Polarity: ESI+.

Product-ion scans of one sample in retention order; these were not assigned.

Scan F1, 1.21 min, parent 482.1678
140.0681/100
250.0239/61
152.0470/32
160.0971/24
323.0767/21
409.1144/2

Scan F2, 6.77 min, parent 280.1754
262.2159/100
124.9519/95
262.1802/91
262.1433/70

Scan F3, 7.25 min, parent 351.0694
351.0695/100
205.0846/45
173.0948/38
287.1069/4
187.0980/1
228.1242/1

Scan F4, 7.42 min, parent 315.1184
149.0598/100
105.0335/20
133.0648/14

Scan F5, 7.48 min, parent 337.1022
337.1050/100
319.1521/3
123.0806/2
166.0837/2
93.9262/1
298.9951/1
98.8748/1
80.1089/1
108.0601/1

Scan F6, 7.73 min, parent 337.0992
249.1456/100
156.0117/47
207.0992/38
193.0827/34
296.1469/31
277.0376/27
319.1898/26
140.0673/25
279.1217/25
162.0550/22

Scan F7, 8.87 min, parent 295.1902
295.1873/100
209.1172/61
125.0597/14
191.1069/10
95.0855/10
277.1795/9
181.1223/9
163.1118/9
93.0698/8
121.1011/8

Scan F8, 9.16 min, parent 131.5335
88.0043/100
97.0096/50
115.9641/32
116.9721/8
79.0180/4
86.0965/4
122.0192/3
78.9990/3
111.0203/2
113.9637/2

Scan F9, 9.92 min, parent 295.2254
295.2244/100
277.2159/72
81.0701/62
95.0855/54
135.1169/44
107.0854/44
93.0699/44
121.1014/44
109.1014/39
119.0853/36

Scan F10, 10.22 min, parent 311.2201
311.2186/100
275.2004/91
293.2107/60
109.1012/51
95.0857/43
81.0700/38
121.1010/31
107.0855/31
93.0701/26
133.1013/24

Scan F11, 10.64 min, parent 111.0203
88.0044/100
97.0096/58
79.0182/3
87.0041/3
106.0148/2

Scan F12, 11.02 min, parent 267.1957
267.1973/100
225.1849/73
249.1852/57
95.0855/40
250.0640/37
81.0700/29
221.1901/24
109.1011/23
133.0647/23
239.1999/14

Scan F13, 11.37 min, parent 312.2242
98.9842/100
271.0315/30
156.0114/23
116.0277/16
108.0444/11
155.0468/9
211.1095/7
92.0495/3
177.9742/3
267.1716/3

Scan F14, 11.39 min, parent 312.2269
98.9842/100
271.0314/49
156.0114/34
116.0276/21
108.0443/15
155.0468/10
211.1095/7
177.9740/5
88.0757/4
92.0495/4

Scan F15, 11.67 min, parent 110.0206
87.0041/100
77.9989/9
96.0093/8
90.9477/4

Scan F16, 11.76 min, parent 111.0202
88.0043/100
97.0096/55
87.0042/3
106.0147/2

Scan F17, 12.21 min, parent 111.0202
88.0043/100
97.0095/53
87.0041/3
106.0148/2

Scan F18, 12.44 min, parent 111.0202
88.0043/100
97.0096/53
87.0041/3
106.0146/3
78.9989/2

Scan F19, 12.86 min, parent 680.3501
495.2661/100
439.2034/54
551.3284/47
607.3910/46
581.2433/34
383.1410/31
637.3057/30
663.4545/26
525.1802/16
337.0236/15

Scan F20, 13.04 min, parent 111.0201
88.0043/100
97.0096/52
83.0607/2

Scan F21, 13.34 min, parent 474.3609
439.3210/100
353.2478/50
206.1180/14
278.1753/10
109.1012/9
195.1378/9
262.1807/5
149.1328/5
297.1852/4
139.0753/4

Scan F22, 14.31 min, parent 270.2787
270.2788/100
225.1599/38
168.1017/6
102.0915/4
207.1490/4
140.1077/1

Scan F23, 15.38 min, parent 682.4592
647.4225/100
591.3614/70
535.2979/42
423.1717/23
479.2354/20
497.2451/12
665.4330/7
553.3076/7
609.3724/7
648.2465/7

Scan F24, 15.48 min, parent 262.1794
262.1800/100
90.9767/22
238.9456/16
84.9598/14
189.0910/7
256.9564/4
245.1538/4
220.9334/2
194.9559/2
102.9702/2

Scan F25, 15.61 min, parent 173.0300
150.0143/100
122.0193/61
132.0036/20
99.0033/10
149.9406/7
90.9032/3
131.9297/3
173.0300/3
97.0077/2

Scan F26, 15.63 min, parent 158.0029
125.0026/100
97.0077/43
106.9920/42
78.9973/8
112.1122/5
148.0185/3

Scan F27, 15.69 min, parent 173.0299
150.0142/100
122.0192/64
132.0035/21
99.0032/11
149.9403/5
173.0300/3
90.9031/2
149.9792/2
97.0077/2

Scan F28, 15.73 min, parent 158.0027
125.0025/100
97.0076/43
106.9919/40
78.9972/8
112.1119/4
148.0186/2
